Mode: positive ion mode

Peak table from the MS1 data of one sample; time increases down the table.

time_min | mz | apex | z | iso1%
8.93 | 402.093 | 8.9e4 | - | -
8.93 | 143.082 | 6.3e4 | - | -
8.93 | 399.250 | 6.1e4 | - | -
8.93 | 146.081 | 5.2e4 | - | -
8.93 | 230.006 | 5.0e4 | - | -
8.93 | 349.087 | 4.0e4 | - | -
8.93 | 244.165 | 3.9e4 | - | -
8.95 | 255.008 | 8.5e4 | - | -
8.98 | 237.108 | 1.3e5 | - | -
8.98 | 193.143 | 7.8e4 | - | -
8.98 | 220.075 | 5.3e4 | - | -
9.00 | 170.058 | 1.8e5 | - | -
9.00 | 154.100 | 1.2e5 | - | -
9.00 | 296.131 | 5.7e4 | - | -
9.00 | 410.141 | 3.9e4 | - | -
9.03 | 345.076 | 9.0e4 | - | -
9.03 | 171.138 | 7.6e4 | - | -
9.03 | 123.100 | 5.9e4 | - | -
9.03 | 72.081 | 4.6e4 | - | -
9.03 | 236.998 | 4.5e4 | - | -
9.05 | 164.067 | 1.2e5 | - | -
9.05 | 370.051 | 7.2e4 | - | -
9.08 | 350.064 | 3.6e5 | - | -
9.08 | 192.037 | 3.4e5 | - | -
9.08 | 206.126 | 3.2e5 | - | -
9.08 | 359.161 | 2.7e5 | - | -
9.08 | 333.085 | 9.6e4 | - | -
9.08 | 122.071 | 4.8e4 | - | -
9.10 | 130.063 | 2.2e5 | - | -
9.10 | 317.108 | 2.1e5 | - | -
9.13 | 152.045 | 3.5e5 | - | -
9.13 | 136.062 | 2.9e5 | - | -
9.13 | 186.029 | 2.0e5 | - | -
9.13 | 194.084 | 1.4e5 | - | -
9.15 | 686.097 | 3.8e5 | - | -
9.15 | 132.121 | 1.3e5 | - | -
9.18 | 122.096 | 4.6e5 | - | -
9.18 | 323.094 | 4.2e5 | - | -
9.18 | 85.041 | 3.2e5 | - | -
9.18 | 249.108 | 3.2e5 | - | -
